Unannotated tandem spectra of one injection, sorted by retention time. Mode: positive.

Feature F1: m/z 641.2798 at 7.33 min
119.001:17 121.013:100 122.018:33 134.991:24 137.011:45 148.069:22 153.005:25 156.948:17 171.010:39 175.129:17 177.104:24 184.889:25 226.946:21 233.088:23 255.237:26 271.888:24 283.256:53 283.304:22 289.061:19 299.153:27 302.142:25 308.107:17 314.251:22 348.791:24 352.806:18 360.318:17 371.281:22 373.297:18 383.314:17 391.303:29 554.302:17 563.368:19 599.885:23 600.675:19 606.925:21 639.401:22

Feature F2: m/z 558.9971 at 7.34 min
128.955:80 142.939:75 158.964:53 219.887:71 238.912:78 252.886:66 254.151:83 271.858:61 281.291:75 282.290:86 297.235:63 314.339:76 325.305:51 357.148:90 367.185:44 372.194:86 397.375:59 416.232:53 440.337:47 447.242:61 475.179:51 482.815:59 497.340:69 500.363:68 517.378:68 536.289:63 555.507:51 555.845:68 556.398:81 556.821:100

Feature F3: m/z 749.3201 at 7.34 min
133.005:72 135.007:28 158.962:67 226.940:35 254.900:27 270.976:41 306.091:45 313.299:32 320.862:68 323.154:25 337.938:56 346.800:100 367.192:41 371.158:45 400.153:28 414.772:45 416.834:64 419.307:37 462.818:48 486.688:28 494.362:61 506.342:59 548.735:48 593.870:35 617.280:43 622.915:45 648.774:47 651.544:43 652.347:31 665.631:51 679.452:43 691.515:49 710.856:36 745.526:44 746.412:33 747.478:37

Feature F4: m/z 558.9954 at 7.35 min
111.043:76 123.038:82 163.111:57 169.007:100 170.956:67 184.889:63 205.025:84 244.840:84 250.821:76 252.102:82 282.276:57 283.046:69 284.807:63 333.177:94 357.156:80 363.176:84 377.175:67 386.712:49 388.252:76 408.300:63 418.253:61 429.278:65 440.341:57 441.369:53 447.322:65 462.215:80 464.292:55 468.927:59 470.255:94 528.840:90 532.976:63 544.534:69

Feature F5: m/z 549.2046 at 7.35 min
109.105:55 113.129:68 161.109:52 162.946:57 189.128:45 193.054:45 200.240:35 203.983:59 209.050:43 210.054:35 225.034:68 227.930:64 232.921:60 258.152:44 298.338:64 299.343:48 311.245:55 322.166:49 341.151:55 356.243:71 360.183:48 377.200:100 402.258:67 419.222:37 434.240:48 437.206:45 438.218:37 449.303:51 483.248:67 487.123:60 489.300:44 493.288:47 501.718:43 528.890:43 543.940:41 546.401:61

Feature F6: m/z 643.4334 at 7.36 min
107.965:39 119.005:40 121.012:74 123.007:27 137.007:61 152.185:34 153.000:68 155.019:48 171.016:73 172.014:36 175.037:44 184.893:37 200.950:35 213.125:40 256.227:28 283.266:46 284.282:76 342.988:36 354.004:28 365.840:35 367.349:35 371.154:40 373.289:27 380.848:26 391.092:27 391.305:100 404.765:28 431.243:37 549.477:34 563.354:36 606.895:33 626.312:29 640.440:43 640.593:29 640.926:40 641.440:86

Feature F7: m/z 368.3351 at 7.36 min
132.075:100 142.937:98 147.856:44 148.115:98 151.024:44 155.029:84 209.080:60 224.083:44 225.007:78 235.034:92 266.994:78 268.098:90 275.933:80 281.044:64 283.264:88 284.025:90 285.028:82 324.329:24 355.113:92 360.670:46

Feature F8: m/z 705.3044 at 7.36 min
158.963:49 162.091:30 214.977:49 217.122:45 226.939:100 249.163:41 278.155:30 280.121:36 286.132:43 298.111:46 324.846:32 339.132:93 339.858:39 347.896:38 350.168:33 350.928:47 359.307:35 365.098:43 367.277:42 387.076:36 425.234:33 430.280:34 444.913:33 448.708:38 472.731:44 500.297:37 510.741:40 566.334:48 569.854:31 571.323:35 613.740:49 643.473:46 647.490:34 659.479:31 701.395:47 702.423:38

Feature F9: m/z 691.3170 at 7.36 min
107.990:75 136.078:49 154.054:72 216.922:48 249.191:46 255.129:60 269.863:63 273.179:45 282.146:58 289.176:66 292.690:76 294.275:48 311.299:79 351.216:43 364.881:52 372.163:72 381.711:52 386.254:58 386.775:63 388.852:85 424.360:70 463.306:48 476.768:54 487.281:45 565.122:52 569.379:52 570.367:42 571.428:51 579.410:51 590.529:57 594.463:61 607.445:63 640.739:94 683.375:54 689.100:54 689.447:100

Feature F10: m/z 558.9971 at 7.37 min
135.104:85 158.869:96 206.146:87 217.110:72 226.955:91 257.841:61 283.260:78 283.301:59 284.263:61 290.827:54 296.896:76 308.845:65 318.311:80 354.228:54 385.187:46 389.288:78 394.311:78 406.304:61 440.187:54 455.033:57 469.332:48 478.669:83 493.885:85 497.341:87 513.353:85 541.292:100 548.642:87 556.554:78 557.197:54 557.380:76

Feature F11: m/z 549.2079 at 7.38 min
105.071:65 107.967:52 115.964:64 157.965:47 179.073:66 193.051:57 207.066:57 209.052:44 224.962:75 234.152:61 258.139:42 261.031:45 276.141:48 292.737:56 298.335:64 304.930:45 322.164:42 369.198:42 371.242:49 377.200:49 378.192:42 392.250:45 414.918:57 419.189:49 423.889:43 437.218:53 444.234:53 481.242:66 482.260:45 490.335:45 491.265:55 546.377:100 547.309:57 547.321:45 547.353:55 547.435:52

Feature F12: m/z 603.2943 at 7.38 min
129.988:40 136.057:46 145.064:54 151.874:42 152.938:51 158.944:61 166.985:45 179.005:46 180.011:48 194.997:39 197.012:39 200.144:51 228.143:42 243.118:44 246.150:74 252.871:44 254.964:47 256.131:43 268.094:44 282.270:40 314.131:42 354.404:47 366.213:39 370.199:100 419.711:60 440.279:62 445.817:44 458.969:39 459.280:54 490.250:47 517.754:42 519.390:47 543.346:51 600.471:54 601.376:46 601.417:65

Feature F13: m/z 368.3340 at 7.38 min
168.090:84 173.130:34 191.016:64 206.950:84 207.185:48 225.814:91 254.887:11 270.122:100 282.285:100 313.317:77 324.315:43 325.323:89 335.333:11

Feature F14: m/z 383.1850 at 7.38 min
121.099:100 153.864:62 230.875:62 327.149:100 365.201:75

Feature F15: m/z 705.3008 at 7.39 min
134.980:41 144.974:42 157.120:51 158.962:48 162.987:62 184.890:92 198.131:56 198.957:33 226.951:100 234.077:49 330.903:61 343.257:42 347.280:46 348.918:45 363.241:46 365.132:65 371.166:38 382.824:36 404.220:46 421.842:41 422.321:36 429.232:42 477.199:64 516.337:40 537.382:52 590.287:35 592.751:42 604.853:46 620.905:53 622.220:39 635.455:48 650.697:36 660.435:45 662.487:41 663.179:38 687.768:35

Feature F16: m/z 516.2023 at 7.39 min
107.057:35 111.041:29 119.048:33 131.087:26 132.080:31 134.100:33 157.102:32 160.070:32 162.911:28 174.124:31 184.885:28 192.140:31 202.123:100 203.129:26 230.111:32 244.980:36 247.106:32 248.131:75 249.129:52 256.233:32 260.886:28 266.134:32 268.023:31 343.736:29 344.178:51 345.185:31 349.134:30 404.203:44 405.249:26 456.299:51 456.826:28 457.314:43 482.430:33 484.789:28 497.461:30 513.393:26

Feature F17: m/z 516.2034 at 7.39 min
100.048:20 133.063:19 133.086:21 145.093:19 146.097:24 147.117:40 149.129:23 157.100:22 166.032:18 171.013:18 174.128:41 175.110:64 176.115:19 187.100:19 194.123:19 197.054:18 202.121:100 203.997:25 204.957:19 215.196:19 220.129:29 230.116:30 231.117:20 248.124:100 250.134:19 266.140:59 282.146:23 285.264:20 300.177:23 344.181:78 404.198:45 405.201:25 421.217:19 445.250:19 456.307:48 457.310:23

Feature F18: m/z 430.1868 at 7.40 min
107.963:59 111.045:34 121.103:52 124.989:46 134.991:41 146.138:43 158.967:37 185.161:42 242.014:6 258.907:12 270.092:6 310.025:33 311.311:41 312.282:31 318.167:44 318.204:60 319.160:49 319.704:16 329.179:44 371.174:30 412.303:38 427.332:46 428.303:32 428.348:100

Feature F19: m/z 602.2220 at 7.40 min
115.036:42 145.103:42 145.821:54 179.009:40 180.001:42 196.978:41 200.148:41 203.095:41 207.764:41 207.979:57 212.116:54 218.037:58 219.134:47 228.140:77 231.002:53 237.077:45 246.143:44 256.131:82 267.062:58 267.085:46 274.141:43 283.143:41 293.171:42 367.227:45 368.181:41 394.825:42 415.879:51 430.223:63 511.825:52 517.389:47 541.788:50 542.347:100 543.331:41 543.383:47 549.267:46 598.911:46

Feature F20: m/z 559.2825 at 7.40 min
121.921:56 162.071:58 173.075:69 184.882:73 211.121:10 237.957:31 257.142:77 269.826:10 289.200:71 301.213:100 327.664:81 355.064:69 376.078:62 380.348:35 381.303:79 441.683:52 449.151:58 467.768:48 478.191:65 507.306:33 517.338:56 528.149:50 553.450:25 557.296:96 557.380:50 557.413:77 557.775:33

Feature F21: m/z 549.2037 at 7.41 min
95.013:34 133.081:41 150.091:33 155.069:41 168.054:34 182.003:34 184.888:33 189.153:41 199.098:45 209.047:57 210.146:37 216.139:42 225.010:41 235.139:42 248.914:40 258.149:47 268.857:34 276.167:30 277.143:41 278.155:31 293.170:42 298.354:38 369.205:33 377.188:100 378.196:66 435.249:64 437.219:69 487.325:47 489.319:45 490.320:53 493.226:54 512.550:33 518.343:70 522.315:41 547.365:36 547.440:32

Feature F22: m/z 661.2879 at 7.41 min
135.118:46 182.896:44 184.886:100 214.960:37 252.877:37 268.019:26 292.098:40 295.300:56 302.138:44 320.858:51 331.867:44 344.168:42 371.154:93 371.258:36 381.742:43 387.135:26 392.384:53 398.376:40 440.204:33 452.257:48 485.258:46 495.256:40 507.337:40 527.399:27 550.920:32 552.280:38 563.496:51 570.082:47 573.528:41 589.321:41 624.098:59 632.314:43 657.456:42 659.407:31 659.453:33 659.693:31

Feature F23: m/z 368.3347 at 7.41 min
131.162:73 184.887:85 229.185:17 261.131:100 268.981:79 270.295:10 297.164:87 343.906:54

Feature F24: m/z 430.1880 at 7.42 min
134.096:17 140.985:41 147.984:54 155.069:56 158.964:51 174.953:44 176.975:32 193.780:6 203.134:49 222.162:12 246.234:44 295.099:46 311.291:65 318.170:100 368.345:29 407.934:65 427.329:56 428.337:55

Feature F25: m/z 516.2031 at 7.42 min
105.071:14 119.049:12 119.090:14 124.107:12 132.077:13 132.096:17 141.080:13 147.047:15 147.119:14 159.097:14 161.092:14 174.126:24 175.109:49 184.901:17 191.093:15 193.090:13 202.122:60 220.102:13 220.134:36 230.124:28 231.117:19 248.128:100 249.126:20 257.251:12 261.108:16 262.870:23 266.141:44 306.217:15 317.165:35 344.182:36 404.205:42 405.186:13 456.305:32 457.311:20 458.078:16 460.275:12

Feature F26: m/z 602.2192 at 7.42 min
131.048:23 143.087:22 144.081:23 145.065:49 147.039:22 148.084:24 150.128:50 166.972:22 174.955:23 177.094:24 179.007:26 185.889:27 200.877:26 201.137:72 203.163:27 211.111:40 212.995:24 213.111:28 228.136:100 246.150:44 255.015:27 270.142:23 274.146:46 275.137:22 333.145:26 365.243:23 370.193:40 417.277:23 431.206:40 482.290:28 482.329:65 490.224:49 494.305:24 541.353:23 542.342:55 543.369:23

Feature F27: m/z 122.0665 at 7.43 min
106.065:59 107.075:100 108.029:10 108.076:30 116.961:5

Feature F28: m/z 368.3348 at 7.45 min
184.882:52 185.018:59 189.772:100 212.148:66 214.867:56 276.118:48 307.186:69 313.176:48 324.309:55 327.156:33 342.318:73 346.843:64

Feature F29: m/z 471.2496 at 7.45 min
96.093:35 107.088:31 116.050:38 121.101:28 123.080:44 172.115:100 173.112:34 173.836:10 191.123:37 192.974:25 200.855:23 216.972:24 235.929:22 266.975:32 268.023:22 286.041:24 297.253:24 301.202:28 309.125:18 310.737:33 312.177:27 336.192:32 339.697:31 355.098:18 468.444:37 469.396:23

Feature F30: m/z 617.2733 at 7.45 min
123.116:75 182.116:96 184.887:55 188.027:53 199.011:85 211.154:70 217.104:66 225.043:94 225.109:94 231.054:47 251.143:49 262.858:72 283.259:85 291.883:51 310.305:87 319.000:70 319.082:55 320.994:45 321.786:43 325.833:96 371.312:57 377.203:49 381.288:83 391.191:87 408.204:47 409.701:75 461.125:51 482.304:87 485.259:57 553.544:81 579.463:58 582.317:49 584.370:62 614.342:57 614.576:55 615.425:100

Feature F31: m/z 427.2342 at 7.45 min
122.104:100 175.150:32 226.949:32 311.298:100 318.158:56 324.344:65 357.137:82 369.171:9 370.055:67 386.079:86 424.836:23 425.300:40

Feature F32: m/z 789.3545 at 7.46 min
107.135:63 147.044:41 155.958:35 181.971:41 184.901:41 207.099:46 221.173:40 228.953:46 233.079:35 234.086:52 246.159:43 250.178:53 251.092:46 258.929:48 262.187:42 279.087:100 297.081:53 320.082:43 324.265:53 353.160:48 358.304:37 359.213:36 360.236:35 361.128:40 417.261:37 500.181:36 505.277:38 511.330:43 531.104:35 618.374:36 733.426:55 743.425:36 785.763:42 786.053:43 786.581:55 787.599:40

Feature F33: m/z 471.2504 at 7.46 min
100.068:17 116.057:47 128.141:35 129.986:30 152.144:49 158.892:35 172.118:100 173.125:46 185.882:33 192.145:26 199.003:50 221.946:33 224.909:60 232.278:12 300.881:47 412.360:5 417.310:37 422.943:5 427.342:26 438.429:5 461.535:30 469.401:22

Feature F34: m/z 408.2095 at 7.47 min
122.875:10 124.098:33 137.084:48 164.099:41 164.117:41 165.108:37 178.120:55 184.888:36 190.186:5 206.152:51 209.985:18 223.991:35 250.174:100 266.166:49 329.786:5 339.188:29 365.300:45 388.174:37 406.272:23

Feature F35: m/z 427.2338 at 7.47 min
144.993:33 151.942:58 190.785:73 224.244:100 242.783:54 261.762:77 301.278:81 309.279:62 311.294:94 316.772:10 335.886:10 373.382:62 374.020:92 381.354:83 390.298:71 401.173:83 421.316:65 425.419:79

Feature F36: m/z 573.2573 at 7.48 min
121.944:55 158.962:58 184.893:66 190.134:63 215.126:73 216.070:58 233.897:58 276.151:48 296.900:71 300.229:53 301.226:50 306.165:61 357.882:65 371.166:56 373.136:60 374.201:44 381.303:58 391.238:53 417.118:68 421.234:65 447.272:56 468.535:61 487.356:39 489.305:89 512.348:45 513.267:50 524.337:50 532.761:65 533.427:92 540.381:81 542.363:100 570.272:60 570.316:52 570.382:44 570.600:52 571.371:66

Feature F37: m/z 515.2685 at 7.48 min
142.942:79 159.967:72 172.098:92 184.890:94 188.926:30 230.102:17 236.917:68 262.925:62 266.146:87 269.253:70 275.797:64 296.804:100 305.138:45 311.147:66 318.808:64 340.310:83 354.978:70 362.161:89 373.163:87 429.303:55 436.229:94 470.238:64 473.173:94 474.308:60 485.307:11 485.899:81 487.312:64 511.371:43 513.360:81 513.409:94 513.470:85 513.605:87

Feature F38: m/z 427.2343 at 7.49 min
97.067:100 120.098:57 123.157:76 154.072:70 162.992:30 175.111:27 183.014:57 188.980:54 213.137:64 226.955:40 270.986:51 281.324:43 302.917:49 308.946:19 309.745:54 310.824:67 311.066:25 311.294:97 312.166:46 312.191:40 312.293:37 312.345:61 314.772:7 322.100:69 325.199:7 339.327:72 359.228:63 364.859:58 371.166:31 387.260:18 422.354:18 424.352:42 424.988:36

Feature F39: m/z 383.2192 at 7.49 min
128.960:88 186.121:100 210.793:24 226.152:10 266.308:10 369.156:73 379.781:35

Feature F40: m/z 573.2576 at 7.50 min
98.917:35 107.965:100 122.100:56 140.900:69 178.793:9 184.890:80 219.869:35 242.851:52 246.037:19 250.074:65 266.832:65 313.271:69 322.168:70 322.822:56 343.132:59 345.247:48 346.780:41 357.118:9 360.852:87 371.150:52 397.161:81 487.361:72 494.991:56 540.325:65 540.876:33 540.918:31 544.269:20 570.405:65 570.600:69

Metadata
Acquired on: maXis
Preparation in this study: Compounds diluted from 10 mM DMSO stock into methanol to 10 µM; Kinetex C18 column, 7 min water-acetonitrile gradient with 0.1% formic acid, Bruker maXis qTOF, positive ESI, data-dependent MS/MS.
Sample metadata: run type: standard; method: Bruker maXis qTOF, C18, positive ESI, data-dependent MS/MS; extract: methanol; material: BREVICARINE
Project: Pretwick Phytochemical Library (NIH)
MassIVE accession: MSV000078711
